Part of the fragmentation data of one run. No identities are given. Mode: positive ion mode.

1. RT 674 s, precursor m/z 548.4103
strong (>30%): 286.1795
medium (5-30%): 284.1644 287.1837 296.2030
weak (<5%): 184.0717 285.1686 288.1866 294.1858 546.4214 548.4107

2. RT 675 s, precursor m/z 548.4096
strong (>30%): 286.1792
medium (5-30%): 284.1640 287.1842 548.4075
weak (<5%): 185.0840 285.1682

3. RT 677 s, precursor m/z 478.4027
strong (>30%): 478.4034
medium (5-30%): 242.1509 244.1688 476.3891
weak (<5%): 67.0561 81.0718 91.0564 95.0855 136.0618 153.1297 172.0786 181.0950 185.0865 186.0902 211.0990 224.1163 227.1360 243.1590 245.1717 246.1773 268.1677 270.1875 271.1177 296.9074 307.1170 321.1688 363.1920 465.3758

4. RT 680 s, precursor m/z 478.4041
strong (>30%): 478.4036
medium (5-30%): 244.1683
weak (<5%): 81.0686 95.0843 123.1214 125.1348 139.0753 174.0915 186.0878 207.1307 225.1286 226.1388 242.1557 245.1739 256.1548 270.1848 271.1979 286.9108 293.1404 308.2855 328.9112 343.1902 416.9577 461.3120 462.3339 476.2383 476.3899 476.4330

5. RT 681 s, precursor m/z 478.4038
strong (>30%): 244.1691 478.4042
medium (5-30%): 228.1971 245.1697 270.1816 476.3827
weak (<5%): 81.0297 81.0694 109.1018 159.0701 185.0819 197.0732 213.1325 246.1755 271.1898 272.2018 274.1091 296.9079 374.2192 421.2174 475.3415 475.8121

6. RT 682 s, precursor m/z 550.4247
strong (>30%): 286.1790 288.1944
medium (5-30%): 268.1681 270.1843 287.1829 289.1995
weak (<5%): 269.1730 290.2012 550.4257

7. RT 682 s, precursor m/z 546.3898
strong (>30%): 286.1787 288.1951
medium (5-30%): 181.0491 194.0575 266.1493 268.1685 544.4855
weak (<5%): 83.0861 121.1047 149.1354 154.1582 155.1075 182.0510 183.0699 185.1163 202.0863 228.1978 236.1129 260.1615 265.2751 274.1873 286.7440 287.1921 335.2024 402.3229 433.3165 479.3896 544.4200

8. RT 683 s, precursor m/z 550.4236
strong (>30%): 286.1784 288.1937
medium (5-30%): 268.1678 270.1850 287.1813 289.1979
weak (<5%): 159.0683 260.1638 271.1867 550.4194

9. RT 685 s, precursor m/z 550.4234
strong (>30%): 286.1785 288.1937
medium (5-30%): 268.1683 287.1823 289.1975
weak (<5%): 260.1638 550.4247

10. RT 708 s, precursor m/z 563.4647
strong (>30%): 563.4623
weak (<5%): 179.0637 237.1111 307.0894 313.9303 343.9279 435.2224 464.2983 548.4668 561.4243

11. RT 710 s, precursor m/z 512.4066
strong (>30%): 260.1638 274.1812
medium (5-30%): 159.0686 247.1531 275.1793 288.1925 309.1265 510.5164

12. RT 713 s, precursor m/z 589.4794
strong (>30%): 589.4791
medium (5-30%): 530.8926
weak (<5%): 130.1626 187.0950 209.0728 267.1272 281.1441 300.9081 302.9054 318.9436 407.1821 441.2144 502.3889 529.8980 575.4446 587.4478 587.5406

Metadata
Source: Pseudomonas aeruginosa
MS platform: impact
Sample: medium: Romling artificial sputum medium; setting: static 24-well plate, 37 C; strain: PAO1; time: 72 h; porcine gastric mucin % w/v: 0.5
Study: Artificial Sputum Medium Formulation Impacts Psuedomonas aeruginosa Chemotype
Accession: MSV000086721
